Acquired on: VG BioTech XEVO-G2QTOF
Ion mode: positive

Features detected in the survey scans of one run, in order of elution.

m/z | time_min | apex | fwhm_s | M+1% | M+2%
155.069 | 4.20 | 5.5e2 | 1 | - | -
113.963 | 4.20 | 2.7e2 | 2 | - | -
436.177 | 4.20 | 4.2e2 | 1 | - | -
154.989 | 4.20 | 2.6e2 | 1 | - | -
355.116 | 4.21 | 5.1e2 | 1 | - | -
155.076 | 4.21 | 2.9e2 | 1 | - | -
513.210 | 4.21 | 2.7e2 | 1 | - | -
224.067 | 4.21 | 3.2e2 | 3 | - | -
182.984 | 4.21 | 3.2e2 | 1 | - | -
141.959 | 4.21 | 3.8e2 | 2 | - | -
128.952 | 4.21 | 3.3e2 | 1 | - | -
325.108 | 4.22 | 4.1e2 | 2 | - | -
229.977 | 4.22 | 3.3e2 | 1 | - | -
353.170 | 4.23 | 3.9e2 | 2 | - | -
436.029 | 4.23 | 4.5e2 | 1 | - | -
395.007 | 4.23 | 3.5e2 | 1 | - | -
734.080 | 4.23 | 3.5e2 | 1 | - | -
719.123 | 4.23 | 4.0e2 | 1 | - | -
1076.166 | 4.24 | 5.3e2 | 3 | - | -
331.117 | 4.24 | 4.3e2 | 1 | - | -
350.006 | 4.24 | 3.6e2 | 2 | - | -
681.150 | 4.24 | 3.0e2 | 1 | - | -
700.140 | 4.24 | 2.9e2 | 2 | - | -
703.138 | 4.24 | 2.9e2 | 1 | - | -
380.047 | 4.24 | 4.9e2 | 2 | - | -
229.974 | 4.24 | 4.7e2 | 1 | - | -
513.110 | 4.24 | 4.0e2 | 1 | - | -
527.109 | 4.24 | 3.1e2 | 2 | - | -
503.118 | 4.24 | 2.7e2 | 1 | - | -
1415.247 | 4.24 | 5.9e2 | 2 | 55 | -
517.147 | 4.24 | 5.3e2 | 1 | 55 | -
736.076 | 4.24 | 2.6e2 | 1 | - | -
355.062 | 4.24 | 3.4e2 | 1 | - | -
547.146 | 4.24 | 3.0e2 | 1 | - | -
342.088 | 4.25 | 5.7e2 | 2 | - | -
680.153 | 4.25 | 4.8e2 | 1 | - | -
381.044 | 4.25 | 3.7e2 | 2 | - | -
513.120 | 4.25 | 2.7e2 | 1 | - | -
681.163 | 4.25 | 4.9e2 | 1 | 43 | -
275.057 | 4.25 | 4.7e2 | 2 | - | -
372.132 | 4.25 | 3.9e2 | 1 | - | -
355.071 | 4.25 | 3.5e2 | 1 | - | -
386.140 | 4.25 | 2.6e2 | 1 | - | -
633.108 | 4.25 | 4.1e2 | 1 | - | -
1077.174 | 4.25 | 3.8e2 | 2 | - | -
363.068 | 4.25 | 6.0e2 | 3 | - | -
391.070 | 4.25 | 4.8e2 | 1 | - | -
226.080 | 4.25 | 6.3e2 | 3 | - | -
1415.228 | 4.25 | 5.4e2 | 1 | - | -
987.202 | 4.25 | 3.3e2 | 1 | - | -
373.070 | 4.25 | 3.0e2 | 0 | - | -
384.115 | 4.25 | 2.8e2 | 1 | - | -
383.113 | 4.26 | 6.4e2 | 3 | - | -
436.028 | 4.26 | 4.3e2 | 1 | - | -
326.061 | 4.26 | 2.9e2 | 3 | - | -
663.128 | 4.26 | 2.6e2 | 1 | - | -
395.004 | 4.26 | 2.7e2 | 3 | - | -
339.069 | 4.26 | 5.7e2 | 2 | - | -
231.061 | 4.26 | 3.6e2 | 1 | - | -
1417.235 | 4.26 | 2.8e2 | 1 | - | -
633.100 | 4.26 | 2.7e2 | 1 | - | -
513.100 | 4.26 | 5.1e2 | 3 | - | -
1074.156 | 4.26 | 4.7e2 | 2 | - | -
347.095 | 4.27 | 4.5e2 | 1 | - | -
380.044 | 4.27 | 2.7e2 | 2 | - | -
1416.262 | 4.27 | 2.7e2 | 1 | - | -
698.207 | 4.27 | 5.1e2 | 1 | - | -
331.117 | 4.27 | 4.9e2 | 2 | - | -
392.042 | 4.27 | 4.2e2 | 2 | - | -
649.127 | 4.27 | 5.6e2 | 1 | 25 | -
350.010 | 4.27 | 3.4e2 | 3 | - | -
363.076 | 4.27 | 4.1e2 | 1 | - | -
450.192 | 4.27 | 4.0e2 | 1 | - | -
240.092 | 4.27 | 3.9e2 | 1 | - | -
465.215 | 4.27 | 3.2e2 | 0 | - | -
137.060 | 4.27 | 2.9e2 | 2 | - | -
379.053 | 4.28 | 4.3e2 | 1 | - | -
176.042 | 4.28 | 4.5e2 | 1 | - | -
437.185 | 4.28 | 3.6e2 | 2 | - | -
813.153 | 4.28 | 3.6e2 | 1 | 46 | -
426.166 | 4.28 | 3.0e2 | 2 | - | -
649.115 | 4.28 | 2.6e2 | 1 | - | -
257.103 | 4.28 | 2.8e2 | 2 | - | -
458.122 | 4.28 | 3.2e2 | 1 | - | -
179.071 | 4.29 | 6.2e2 | 2 | - | -
679.147 | 4.29 | 5.8e2 | 1 | - | -
649.135 | 4.29 | 4.8e2 | 1 | - | -
458.115 | 4.29 | 3.1e2 | 2 | - | -
573.283 | 4.29 | 3.0e2 | 1 | - | -
518.137 | 4.29 | 3.4e2 | 1 | - | -
465.221 | 4.29 | 3.3e2 | 1 | - | -
335.163 | 4.29 | 4.8e2 | 1 | - | -
425.160 | 4.29 | 5.0e2 | 2 | - | -
229.978 | 4.29 | 3.6e2 | 1 | - | -
182.988 | 4.30 | 3.5e2 | 1 | - | -
110.019 | 4.30 | 4.7e2 | 1 | - | -
331.124 | 4.30 | 4.3e2 | 1 | - | -
130.966 | 4.30 | 3.5e2 | 2 | - | -
573.268 | 4.30 | 3.3e2 | 1 | - | -
207.140 | 4.30 | 5.0e2 | 1 | - | -
383.114 | 4.30 | 4.5e2 | 2 | - | -
513.108 | 4.30 | 3.4e2 | 1 | - | -
380.040 | 4.30 | 2.9e2 | 1 | - | -
386.153 | 4.31 | 3.6e2 | 1 | - | -
279.095 | 4.31 | 3.1e2 | 1 | - | -
331.113 | 4.31 | 2.7e2 | 2 | - | -
395.008 | 4.31 | 5.9e2 | 3 | - | -
1075.168 | 4.31 | 3.4e2 | 1 | - | -
681.169 | 4.31 | 2.7e2 | 0 | - | -
226.081 | 4.32 | 2.8e2 | 2 | - | -
163.040 | 4.32 | 2.7e2 | 2 | - | -
719.122 | 4.32 | 4.4e2 | 1 | 38 | -
147.048 | 4.32 | 2.8e2 | 1 | - | -
698.188 | 4.32 | 4.3e2 | 1 | - | -
719.110 | 4.32 | 3.1e2 | 1 | 55 | -
372.132 | 4.32 | 2.7e2 | 2 | - | -
239.090 | 4.32 | 5.8e2 | 1 | - | -
326.064 | 4.32 | 3.6e2 | 1 | - | -
331.119 | 4.32 | 6.0e2 | 2 | - | -
679.150 | 4.32 | 6.0e2 | 2 | - | -
545.133 | 4.32 | 3.5e2 | 1 | - | -
363.071 | 4.32 | 5.7e2 | 2 | - | -
176.044 | 4.32 | 4.5e2 | 2 | - | -
705.127 | 4.32 | 2.7e2 | 2 | - | -
649.124 | 4.33 | 4.8e2 | 4 | - | -
363.066 | 4.33 | 4.6e2 | 1 | - | -
513.100 | 4.33 | 4.0e2 | 3 | 39 | -
342.079 | 4.33 | 2.8e2 | 1 | - | -
436.030 | 4.33 | 6.0e2 | 3 | - | -
381.041 | 4.33 | 3.6e2 | 3 | - | -
147.044 | 4.33 | 3.0e2 | 1 | - | -
113.961 | 4.33 | 2.6e2 | 1 | - | -
734.076 | 4.33 | 5.9e2 | 3 | - | -
719.133 | 4.33 | 2.9e2 | 1 | - | -
395.003 | 4.33 | 5.1e2 | 1 | - | -
130.969 | 4.33 | 3.1e2 | 2 | - | -
383.109 | 4.33 | 5.1e2 | 1 | 30 | -
734.090 | 4.33 | 4.6e2 | 1 | - | -
372.129 | 4.33 | 4.1e2 | 3 | - | -
207.137 | 4.33 | 3.2e2 | 4 | - | -
1075.167 | 4.34 | 2.7e2 | 1 | - | -
383.117 | 4.34 | 4.5e2 | 1 | - | -
719.122 | 4.35 | 3.2e2 | 2 | - | -
186.957 | 4.35 | 5.6e2 | 1 | - | -
229.973 | 4.35 | 2.6e2 | 2 | - | -
209.069 | 4.35 | 3.8e2 | 1 | - | -
209.157 | 4.36 | 3.1e2 | 1 | - | -
383.112 | 4.36 | 4.0e2 | 2 | - | -
175.036 | 4.37 | 4.2e2 | 1 | - | -
229.975 | 4.37 | 2.6e2 | 1 | - | -
331.121 | 4.37 | 2.8e2 | 2 | - | -
130.971 | 4.37 | 2.9e2 | 1 | - | -
341.089 | 4.38 | 3.7e2 | 1 | - | -
339.076 | 4.39 | 3.5e2 | 1 | - | -
169.979 | 4.39 | 2.9e2 | 1 | - | -
112.018 | 4.39 | 4.4e2 | 1 | - | -
341.083 | 4.39 | 3.6e2 | 1 | - | -
648.122 | 4.40 | 6.2e2 | 2 | - | -
128.951 | 4.41 | 3.4e2 | 1 | - | -
171.992 | 4.41 | 2.7e2 | 1 | - | -
130.966 | 4.41 | 5.0e2 | 3 | - | -
182.986 | 4.41 | 3.4e2 | 2 | - | -
199.988 | 4.41 | 2.7e2 | 1 | - | -
369.119 | 4.41 | 2.6e2 | 1 | - | -
171.148 | 4.42 | 2.7e2 | 1 | - | -
517.133 | 4.42 | 3.7e2 | 3 | - | -
208.070 | 4.42 | 3.9e2 | 2 | - | -
141.959 | 4.43 | 3.8e2 | 3 | - | -
340.080 | 4.44 | 4.9e2 | 1 | - | -
158.003 | 4.44 | 4.1e2 | 1 | - | -
184.986 | 4.44 | 3.2e2 | 0 | - | -
199.987 | 4.44 | 3.1e2 | 1 | - | -
182.190 | 4.44 | 2.8e2 | 2 | - | -
597.156 | 4.45 | 2.6e2 | 1 | - | -
648.128 | 4.45 | 5.9e2 | 2 | - | -
133.100 | 4.46 | 3.4e2 | 1 | - | -
469.187 | 4.46 | 3.4e2 | 1 | - | -
541.199 | 4.46 | 2.6e2 | 2 | - | -
317.054 | 4.47 | 4.1e2 | 1 | - | -
209.155 | 4.47 | 4.2e2 | 2 | - | -
317.048 | 4.47 | 3.7e2 | 3 | - | -
236.166 | 4.47 | 2.7e2 | 1 | - | -
133.101 | 4.47 | 3.6e2 | 2 | - | -
325.110 | 4.47 | 2.6e2 | 1 | - | -
559.202 | 4.47 | 4.0e2 | 1 | - | -
648.140 | 4.47 | 3.8e2 | 1 | - | -
182.985 | 4.48 | 3.3e2 | 2 | - | -
383.109 | 4.49 | 2.6e2 | 1 | - | -
340.080 | 4.49 | 3.9e2 | 2 | - | -
191.141 | 4.50 | 5.0e2 | 1 | - | -
171.990 | 4.50 | 2.7e2 | 1 | - | -
182.987 | 4.51 | 3.1e2 | 3 | - | -
209.151 | 4.51 | 3.1e2 | 2 | - | -
207.135 | 4.51 | 2.9e2 | 1 | - | -
517.127 | 4.51 | 2.8e2 | 2 | - | -
199.990 | 4.51 | 2.7e2 | 1 | - | -
141.956 | 4.51 | 3.2e2 | 2 | - | -
191.145 | 4.51 | 3.8e2 | 1 | - | -
154.991 | 4.52 | 2.9e2 | 3 | - | -
648.127 | 4.52 | 4.1e2 | 3 | - | -
